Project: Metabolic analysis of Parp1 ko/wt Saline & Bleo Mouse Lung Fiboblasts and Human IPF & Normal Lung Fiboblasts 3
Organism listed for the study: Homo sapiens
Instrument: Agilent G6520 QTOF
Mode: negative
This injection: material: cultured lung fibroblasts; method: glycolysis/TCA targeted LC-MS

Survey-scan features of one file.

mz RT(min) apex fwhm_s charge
305.023 19.51 7.3e2 33 -
728.989 19.51 5.7e2 8 -
411.078 19.51 5.5e2 13 -
709.938 19.51 5.2e2 84 -
755.987 19.52 1.0e3 16 -
292.891 19.52 9.7e2 23 -
996.289 19.52 8.8e2 11 -
257.925 19.52 8.2e2 26 -
176.984 19.52 7.6e2 46 -
92.927 19.54 7.4e2 9 -
255.821 19.56 8.1e2 33 -
489.284 19.56 6.7e2 16 -
444.240 19.56 6.2e2 15 -
281.247 19.57 1.0e3 93 -
984.001 19.57 8.1e2 4 -
176.044 19.57 7.6e2 15 -
130.086 19.57 6.2e2 61 -
219.845 19.57 5.3e2 8 -
423.093 19.59 5.2e2 26 -
289.902 19.59 5.1e2 8 -
229.010 19.61 1.0e3 28 -
223.023 19.61 6.2e2 7 -
234.918 19.62 1.0e3 11 -
343.069 19.62 5.8e2 12 -
270.931 19.62 5.1e2 11 -
142.018 19.64 5.0e2 16 -
755.980 19.66 8.8e2 24 -
984.016 19.66 8.4e2 12 -
581.958 19.66 6.7e2 61 -
513.298 19.66 5.1e2 13 -
246.892 19.67 6.3e2 13 -
212.925 19.67 6.3e2 8 -
196.904 19.67 5.8e2 13 -
325.015 19.69 9.7e2 15 -
193.053 19.71 8.0e2 16 -
287.908 19.71 6.5e2 8 -
299.003 19.72 7.4e2 4 -
171.100 19.72 7.0e2 13 -
156.988 19.72 6.1e2 25 -
211.929 19.72 5.5e2 47 -
287.911 19.74 7.4e2 32 -
364.889 19.74 6.6e2 22 -
489.278 19.74 6.6e2 76 -
197.037 19.76 7.9e2 5 -
208.073 19.76 6.6e2 25 -
192.954 19.76 6.5e2 8 -
197.804 19.76 5.8e2 11 -
503.276 19.76 5.7e2 15 -
176.044 19.77 9.3e2 59 -
310.901 19.77 6.2e2 41 -
229.014 19.79 5.6e2 7 -
214.914 19.82 6.0e2 13 -
187.094 19.82 5.2e2 16 -
209.933 19.84 1.2e3 40 -
292.889 19.84 8.0e2 22 -
1034.989 19.84 6.5e2 89 -
381.002 19.84 6.0e2 8 -
635.353 19.84 5.4e2 30 -
299.004 19.86 8.6e2 17 -
284.265 19.86 8.4e2 25 -
92.927 19.86 5.1e2 42 -
115.075 19.87 8.7e2 61 -
235.179 19.87 5.3e2 8 -
402.988 19.87 5.3e2 12 -
171.103 19.91 8.9e2 21 -
310.898 19.91 7.1e2 5 -
156.991 19.91 5.2e2 11 -
325.017 19.92 9.3e2 57 -
347.031 19.92 6.8e2 7 -
255.821 19.94 7.6e2 26 -
292.893 19.94 7.1e2 8 -
246.888 19.94 5.2e2 8 -
274.051 19.96 1.0e3 27 -
174.987 19.96 7.2e2 7 -
197.039 19.96 6.4e2 11 -
192.958 19.97 8.1e2 21 -
227.201 19.97 7.4e2 31 -
1080.002 19.97 5.7e2 6 -
219.844 19.97 5.3e2 11 -
339.032 19.99 6.9e2 17 -
470.253 19.99 6.2e2 57 -
1034.986 19.99 5.3e2 23 -
513.295 19.99 5.3e2 36 -
257.817 20.01 7.9e2 35 -
115.077 20.01 6.5e2 25 -
208.069 20.01 5.9e2 16 -
558.062 20.01 5.8e2 38 -
246.891 20.02 5.4e2 8 -
332.915 20.04 9.6e2 45 -
984.020 20.04 9.5e2 8 -
503.274 20.04 5.8e2 8 -
234.923 20.07 9.8e2 32 -
281.246 20.07 8.5e2 20 -
155.947 20.09 8.5e2 13 -
176.982 20.09 4.9e2 7 -
121.031 20.11 8.8e2 35 -
195.033 20.11 5.6e2 5 -
285.097 20.12 6.6e2 9 -
152.936 20.12 6.3e2 20 -
156.987 20.12 5.1e2 16 -
